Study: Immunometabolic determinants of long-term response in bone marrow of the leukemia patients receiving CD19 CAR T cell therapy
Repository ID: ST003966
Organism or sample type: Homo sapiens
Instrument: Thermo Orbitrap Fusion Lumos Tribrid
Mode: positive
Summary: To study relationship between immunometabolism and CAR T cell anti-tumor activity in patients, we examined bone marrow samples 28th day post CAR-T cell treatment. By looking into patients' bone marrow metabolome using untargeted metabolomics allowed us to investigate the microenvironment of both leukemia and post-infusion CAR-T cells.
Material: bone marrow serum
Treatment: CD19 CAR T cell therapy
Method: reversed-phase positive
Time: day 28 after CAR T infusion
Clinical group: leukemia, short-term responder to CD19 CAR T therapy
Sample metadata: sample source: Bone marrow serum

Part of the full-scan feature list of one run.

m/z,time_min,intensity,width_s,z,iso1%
178.2862,11.38,3.0e6,5,-,-
302.1965,11.38,2.5e6,29,-,-
137.0961,11.38,1.7e6,29,-,-
358.2226,11.38,1.7e6,29,-,-
295.1155,11.38,1.6e6,12,-,-
316.2120,11.38,1.5e6,28,-,-
474.2696,11.38,1.1e6,15,-,-
369.1520,11.38,1.1e6,6,-,-
484.2548,11.38,9.4e5,30,-,-
325.2008,11.38,8.5e5,44,-,-
379.2097,11.38,8.3e5,6,-,-
481.2777,11.38,7.9e5,4,-,-
109.0648,11.38,7.7e5,29,-,-
814.5668,11.38,7.6e5,5,-,-
411.1993,11.39,1.7e6,11,-,-
309.1312,11.39,1.6e6,10,-,-
272.1495,11.39,9.4e5,31,-,-
139.1117,11.39,8.5e5,23,-,-
367.2099,11.39,8.2e5,20,-,-
465.2855,11.39,8.1e5,15,-,-
278.1387,11.40,2.1e6,24,-,-
397.1835,11.40,1.6e6,9,-,-
425.2150,11.40,1.6e6,10,-,-
314.1964,11.40,1.6e6,27,-,-
338.3420,11.40,1.5e6,7,-,-
497.2729,11.40,1.2e6,9,-,-
430.2437,11.40,1.2e6,14,-,-
351.1415,11.40,1.1e6,8,-,-
430.2801,11.40,1.1e6,28,-,-
441.2099,11.40,1.0e6,9,-,-
365.1570,11.40,1.0e6,17,-,-
285.0946,11.40,9.2e5,28,-,-
497.2359,11.40,9.1e5,12,-,-
135.1168,11.40,8.9e5,17,-,-
483.2205,11.40,8.4e5,4,-,-
439.1940,11.40,8.4e5,14,-,-
451.2307,11.40,8.4e5,8,-,-
381.1522,11.40,7.9e5,11,-,-
367.1364,11.40,7.8e5,6,-,-
473.2816,11.41,3.7e6,3,-,-
535.3974,11.41,2.6e6,3,1,31
406.3295,11.41,1.9e6,3,-,-
404.2281,11.41,1.7e6,18,-,-
300.1808,11.41,1.7e6,28,-,-
383.1678,11.41,1.6e6,8,-,-
779.5394,11.41,1.5e6,10,-,-
518.3396,11.41,1.4e6,3,-,-
364.2331,11.41,1.3e6,21,-,-
444.2957,11.41,1.3e6,16,-,-
330.1913,11.41,1.2e6,11,-,-
386.2539,11.41,1.2e6,17,-,-
414.2488,11.41,1.0e6,7,-,-
635.4863,11.41,9.8e5,4,-,-
341.1575,11.41,9.5e5,10,-,-
376.1966,11.41,9.3e5,15,-,-
400.2333,11.41,9.0e5,15,-,-
436.2541,11.41,8.5e5,17,-,-
506.3321,11.41,8.2e5,19,-,-
393.1889,11.41,8.1e5,9,-,-
511.2515,11.41,7.8e5,12,-,-
344.2068,11.42,1.8e6,21,-,-
999.2884,11.42,1.5e6,12,-,-
725.3625,11.42,1.3e6,2,-,-
320.2069,11.42,1.2e6,12,-,-
372.2015,11.42,8.0e5,10,-,-
830.5665,11.43,6.3e6,7,1,47
518.3219,11.43,5.4e6,3,-,-
828.5519,11.43,3.7e6,7,1,47
754.5363,11.43,3.0e6,8,1,44
406.2438,11.43,2.8e6,14,-,-
802.5360,11.43,2.2e6,5,1,48
334.2225,11.43,1.6e6,17,-,-
568.3374,11.43,1.5e6,7,-,-
534.3274,11.43,1.3e6,17,-,-
516.3170,11.43,1.1e6,14,-,-
395.1678,11.43,1.0e6,10,-,-
506.2961,11.43,8.0e5,17,-,-
912.1344,11.43,7.8e5,5,-,-
402.2124,11.43,7.7e5,11,-,-
380.2095,11.44,6.7e6,5,1,24
123.0804,11.44,5.9e6,32,-,-
615.4598,11.44,5.3e6,7,-,-
376.2330,11.44,4.5e6,14,-,-
404.2645,11.44,3.8e6,18,1,25
178.2905,11.44,3.7e6,2,-,-
332.2069,11.44,3.3e6,17,-,-
362.2175,11.44,3.2e6,29,-,-
778.5361,11.44,3.0e6,8,-,-
679.4395,11.44,2.5e6,3,-,-
517.3867,11.44,2.5e6,3,1,34
418.2438,11.44,2.5e6,12,-,-
149.0961,11.44,2.3e6,28,-,-
402.2489,11.44,2.2e6,17,-,-
577.4826,11.44,2.2e6,7,1,44
418.2801,11.44,2.1e6,14,-,-
617.4744,11.44,2.0e6,5,-,-
374.2537,11.44,1.8e6,29,-,-
383.2049,11.44,1.8e6,8,-,-
388.2332,11.44,1.8e6,17,-,-
476.2855,11.44,1.8e6,14,-,-
416.2646,11.44,1.6e6,30,-,-
483.2566,11.44,1.5e6,8,-,-
118.0651,11.44,1.5e6,31,-,-
767.5366,11.44,1.4e6,11,-,-
545.4187,11.44,1.4e6,7,-,-
390.2125,11.44,1.4e6,14,-,-
541.3867,11.44,1.4e6,7,-,-
833.5850,11.44,1.4e6,8,-,-
589.4446,11.44,1.3e6,10,-,-
495.4046,11.44,1.3e6,6,-,-
474.3062,11.44,1.3e6,11,-,-
725.5566,11.44,1.3e6,9,-,-
437.2148,11.44,1.3e6,12,-,-
467.2253,11.44,1.3e6,11,-,-
355.1732,11.44,1.3e6,8,-,-
768.5888,11.44,1.3e6,5,-,-
835.6033,11.44,1.2e6,12,-,-
348.2382,11.44,1.2e6,16,-,-
788.5516,11.44,1.2e6,6,-,-
378.2487,11.44,1.2e6,9,-,-
392.2646,11.44,1.2e6,23,-,-
495.2578,11.44,1.2e6,12,-,-
543.4029,11.44,1.2e6,6,-,-
450.2700,11.44,1.1e6,8,-,-
479.2622,11.44,1.1e6,8,-,-
297.1315,11.44,1.1e6,14,-,-
591.4603,11.44,1.0e6,6,-,-
365.1937,11.44,1.0e6,10,-,-
339.1795,11.44,9.9e5,14,-,-
492.3174,11.44,9.8e5,9,-,-
766.5367,11.44,9.5e5,28,-,-
427.1941,11.44,9.5e5,6,-,-
319.1947,11.44,9.1e5,15,-,-
488.3219,11.44,9.0e5,27,-,-
421.2203,11.44,8.9e5,8,-,-
385.1837,11.44,8.8e5,11,-,-
441.2464,11.44,8.7e5,10,-,-
353.1942,11.44,8.6e5,11,-,-
477.3933,11.44,8.3e5,5,-,-
402.2850,11.44,8.2e5,23,-,-
499.2516,11.44,7.9e5,10,-,-
553.2983,11.44,7.8e5,4,-,-
353.1572,11.45,2.8e6,9,-,-
290.1602,11.45,1.8e6,25,-,-
460.2908,11.45,1.8e6,18,-,-
998.2884,11.45,1.4e6,8,-,-
481.2413,11.45,1.0e6,11,-,-
409.1835,11.45,9.7e5,15,-,-
453.2466,11.45,9.3e5,17,-,-
288.1808,11.45,8.6e5,42,-,-
267.1591,11.45,8.1e5,21,-,-
283.1539,11.45,7.9e5,11,-,-
1000.2878,11.46,1.3e6,12,1,64
372.2382,11.46,1.2e6,24,-,-
818.5671,11.46,8.1e5,8,-,-
425.2520,11.46,8.0e5,3,-,-
269.1381,11.46,7.9e5,9,-,-
330.2277,11.48,1.5e6,30,-,-
759.5329,11.48,1.0e6,8,-,-
502.3383,11.48,8.2e5,15,-,-
753.7283,11.49,1.1e6,8,-,-
444.2594,11.49,9.0e5,26,-,-
122.0964,11.50,5.7e6,25,-,-
771.1382,11.50,1.3e6,6,-,-
791.5545,11.50,1.2e6,8,-,-
775.5350,11.50,1.1e6,4,-,-
817.9677,11.50,9.4e5,3,-,-
332.1704,11.50,8.5e5,22,-,-
771.3391,11.50,8.4e5,6,-,-
482.3243,11.51,2.1e6,19,-,-
445.1778,11.51,1.0e6,30,-,-
178.2865,11.52,2.9e6,3,-,-
387.7753,11.52,2.8e6,2,-,-
468.4412,11.52,2.0e6,5,1,40
341.3051,11.52,1.9e6,3,-,-
750.5227,11.52,1.3e6,8,-,-
733.5153,11.52,1.3e6,8,-,-
523.4358,11.52,9.5e5,11,-,-
249.1480,11.53,3.5e6,4,-,-
249.6472,11.53,3.0e6,3,-,-
423.3839,11.53,1.4e6,5,-,-
686.2851,11.53,8.7e5,7,-,-
706.4951,11.53,7.7e5,4,-,-
777.5415,11.54,1.0e6,3,-,-
829.7757,11.54,9.6e5,13,-,-
765.5361,11.54,9.0e5,6,-,-
750.9258,11.54,7.6e5,4,-,-
791.9527,11.55,1.1e6,6,-,-
146.9803,11.56,4.5e6,30,-,-
610.1843,11.56,1.4e6,7,1,49
782.7480,11.56,9.6e5,3,-,-
674.4826,11.56,9.3e5,6,-,-
641.1906,11.56,9.0e5,2,-,-
783.1474,11.56,8.6e5,7,-,-
715.7037,11.56,7.9e5,7,-,-
122.0964,11.57,6.5e6,6,-,-
607.2530,11.57,1.8e6,3,-,-
782.9475,11.57,1.4e6,3,-,-
753.5265,11.57,1.3e6,3,-,-
284.1155,11.57,1.2e6,2,-,-
285.1234,11.57,1.2e6,3,-,-
794.5561,11.57,9.4e5,7,-,-
646.4513,11.57,8.0e5,3,-,-
583.2552,11.58,6.3e6,3,-,-
581.2397,11.58,3.7e6,3,1,54
178.2886,11.58,3.6e6,3,-,-
1169.5312,11.58,2.9e6,2,1,52
283.1077,11.58,2.2e6,3,-,-
577.4827,11.58,2.1e6,17,1,42
603.2217,11.58,1.9e6,3,-,-
642.1894,11.58,1.4e6,3,-,-
803.3620,11.58,1.2e6,4,-,-
643.1896,11.58,1.0e6,2,-,-
744.9236,11.58,9.5e5,6,-,-
800.7587,11.58,9.4e5,5,-,-
745.5197,11.58,9.0e5,6,-,-
773.9415,11.58,8.6e5,6,-,-
165.1135,11.59,9.9e5,9,-,-
563.4284,11.60,4.0e6,3,1,29
788.5516,11.60,1.2e6,4,-,-
685.4359,11.60,8.4e5,5,-,-
281.2475,11.60,8.1e5,2,-,-
739.6064,11.62,3.6e6,3,1,42
591.4599,11.62,1.3e6,10,1,37
503.4085,11.62,9.3e5,14,-,-
566.4301,11.63,3.2e6,3,-,-
250.1454,11.63,1.8e6,5,2,33
190.9987,11.63,1.7e6,5,-,-
587.4017,11.63,1.0e6,6,2,71
249.1479,11.64,5.3e6,5,-,-
249.6473,11.64,3.7e6,5,-,-
376.3422,11.64,3.5e6,3,1,21
267.2682,11.64,1.6e6,3,-,-
746.0843,11.64,1.5e6,3,2,91
190.0008,11.64,7.9e5,3,-,-
745.5858,11.64,7.9e5,3,-,-
284.2949,11.66,3.1e6,3,-,-
178.2906,11.66,1.0e6,4,-,-
774.5410,11.66,9.4e5,14,-,-
656.2264,11.67,3.9e6,2,1,67
371.1012,11.67,3.2e6,2,-,-
355.0700,11.67,2.5e6,2,1,29
445.1203,11.67,1.3e6,2,-,-
616.4630,11.67,8.0e5,7,-,-
745.5207,11.68,1.2e6,3,-,-
111.5218,11.68,1.2e6,18,-,-
762.5329,11.68,1.0e6,8,-,-
789.5470,11.68,8.7e5,6,-,-
223.0638,11.68,8.6e5,3,-,-
747.5266,11.69,1.1e6,12,-,-
765.1372,11.69,1.0e6,10,-,-
735.9177,11.69,9.7e5,4,-,-
794.5566,11.69,9.7e5,13,-,-
718.5061,11.69,8.8e5,13,-,-
803.5608,11.69,8.2e5,5,-,-
595.4934,11.70,1.2e6,11,-,-
537.1918,11.70,8.9e5,4,-,-
178.2885,11.71,2.8e6,2,-,-
814.9696,11.71,9.6e5,10,-,-
689.4867,11.71,9.4e5,4,-,-
756.7328,11.71,8.8e5,6,-,-
738.5173,11.71,8.5e5,8,-,-
785.5482,11.73,8.3e5,15,-,-
640.5513,11.74,1.2e6,11,-,-
718.3071,11.74,8.6e5,4,-,-
833.5839,11.74,8.5e5,10,-,-
612.5197,11.77,1.1e6,19,-,-
279.2319,11.77,1.1e6,10,-,-
559.4721,11.77,9.1e5,17,-,-
776.9450,11.78,9.7e5,8,-,-
779.5440,11.78,9.2e5,21,-,-
557.4565,11.78,7.9e5,5,-,-
738.7205,11.81,8.9e5,4,-,-
774.5392,11.81,7.9e5,27,-,-
814.7694,11.82,9.7e5,10,-,-
748.5217,11.82,7.8e5,11,-,-
731.5083,11.82,7.7e5,9,-,-
141.9833,11.84,4.1e6,3,-,-
1194.8165,11.84,1.6e6,5,1,70
740.5208,11.84,9.4e5,27,-,-
750.5316,11.84,8.3e5,6,-,-
756.3306,11.85,8.4e5,6,-,-
141.9833,11.88,3.7e6,15,-,-
458.2751,11.89,9.6e5,27,-,-
347.2257,11.89,7.6e5,25,-,-
100.0113,11.90,5.0e6,3,-,-
372.2381,11.90,1.1e6,38,-,-
178.2875,11.91,2.7e6,4,-,-
519.4021,11.91,1.4e6,3,-,-
617.4752,11.92,4.6e6,6,1,40
473.3179,11.92,3.2e6,3,-,-
934.6399,11.92,3.0e6,3,1,55
446.2750,11.92,2.1e6,7,-,-
518.3754,11.92,1.8e6,2,1,28
381.1885,11.92,1.6e6,9,-,-
423.2520,11.92,1.5e6,3,1,31
367.1728,11.92,1.4e6,6,-,-
411.1992,11.92,1.3e6,6,-,-
488.2854,11.92,1.2e6,5,-,-
334.2225,11.92,1.2e6,31,-,-
397.1834,11.92,1.1e6,9,-,-
395.1676,11.92,1.0e6,3,-,-
939.5934,11.92,1.0e6,2,-,-
597.4491,11.92,9.9e5,4,-,-
453.2463,11.92,8.5e5,5,-,-
670.4398,11.93,1.5e6,5,1,48
625.3819,11.93,1.3e6,5,-,-
446.3114,11.93,1.0e6,32,-,-
328.2119,11.93,9.3e5,62,-,-
536.1655,11.94,1.5e6,3,1,36
788.3545,11.94,8.0e5,5,-,-
178.2883,11.96,2.9e6,2,-,-
392.2645,11.96,9.6e5,31,-,-
504.3600,11.98,5.2e6,3,1,31
388.2695,11.98,1.4e6,75,-,-
741.5229,11.98,9.9e5,17,-,-
146.9803,11.99,6.1e6,23,1,6
459.3024,11.99,3.1e6,3,1,27
145.9855,11.99,7.7e5,53,-,-
330.2276,12.01,1.4e6,60,-,-
802.5669,12.01,7.7e5,7,1,64
534.3699,12.02,1.5e6,3,-,-
489.3129,12.02,1.5e6,3,-,-
537.1917,12.03,7.7e5,9,-,-
299.2583,12.06,9.3e5,6,-,-
619.4907,12.07,5.8e6,11,1,38
684.2030,12.07,1.0e6,8,1,69
178.2889,12.09,2.4e6,3,-,-
642.5666,12.09,1.1e6,6,-,-
614.5351,12.10,1.1e6,9,1,50
281.2475,12.10,8.4e5,11,-,-
510.4880,12.15,1.3e6,4,1,34
100.0120,12.16,2.8e6,2,-,-
736.5429,12.18,5.5e6,6,1,47
706.4963,12.18,3.1e6,6,1,47
924.2693,12.18,2.5e6,7,1,88
551.3284,12.18,2.1e6,6,1,42
1370.9562,12.18,2.0e6,6,1,90
1342.9252,12.18,1.1e6,4,1,117
721.5072,12.18,9.7e5,11,1,53
575.4669,12.19,1.2e6,3,1,30
495.2655,12.19,1.1e6,5,-,-
597.4496,12.19,8.9e5,4,-,-
850.2507,12.20,4.9e6,5,1,82
878.2819,12.20,1.3e6,5,1,76
429.0889,12.21,8.1e5,3,-,-
730.2448,12.22,2.9e6,3,-,-
731.2458,12.22,2.3e6,3,1,61
355.0700,12.22,1.1e6,5,-,-
430.3802,12.27,2.3e6,6,1,41
429.3728,12.28,1.4e6,5,-,-
615.4561,12.28,8.0e5,4,-,-
146.9803,12.29,6.0e6,34,1,4
128.1069,12.32,8.8e5,58,-,-
586.4378,12.35,7.6e5,5,-,-
126.1025,12.37,1.8e6,6,-,-
111.0916,12.37,1.8e6,6,-,-
139.9878,12.40,3.7e6,4,-,-
123.0804,12.41,4.1e6,4,-,-
111.0202,12.41,2.8e6,12,-,-
178.2891,12.42,1.9e6,4,-,-
217.1047,12.47,1.3e6,46,-,-
178.2899,12.49,1.9e6,7,-,-
582.5931,12.52,9.6e5,10,1,49
123.0804,12.53,4.6e6,5,-,-
559.5171,12.54,1.3e6,14,1,43
123.0916,12.60,8.9e5,15,-,-
506.2961,12.61,9.8e5,23,-,-
153.0910,12.61,9.4e5,31,-,-
122.0964,12.63,6.4e6,8,-,-
448.2543,12.63,1.2e6,23,-,-
123.0804,12.64,6.0e6,8,-,-
121.1011,12.64,1.3e6,36,-,-
183.1017,12.65,9.4e5,25,-,-
395.1677,12.65,7.9e5,18,-,-
334.1862,12.65,1.3e6,34,-,-
1298.3611,12.65,1.1e6,29,-,-
579.4598,12.65,8.3e5,8,-,-
1148.3247,12.67,8.9e5,13,-,-
1369.3816,12.67,8.1e5,22,-,-
409.1837,12.67,8.1e5,22,-,-
445.1778,12.69,1.3e6,24,-,-
575.2559,12.69,8.6e5,33,-,-
619.4910,12.70,2.9e6,7,1,55
1294.3631,12.70,1.8e6,23,1,125
169.0859,12.70,1.7e6,28,-,-
290.1601,12.70,1.4e6,35,-,-
139.0753,12.70,1.4e6,28,-,-
392.2281,12.70,1.3e6,29,-,-
179.1067,12.70,1.2e6,32,-,-
383.1679,12.70,8.7e5,26,-,-
167.1066,12.70,8.1e5,19,-,-
1370.3805,12.70,7.6e5,26,-,-
348.2017,12.71,1.4e6,31,-,-
316.1756,12.71,1.2e6,30,-,-
267.1590,12.71,8.6e5,10,-,-
294.1338,12.71,8.4e5,33,-,-
601.4804,12.71,8.0e5,15,-,-
411.1993,12.72,1.4e6,24,-,-
266.1386,12.72,1.3e6,28,-,-
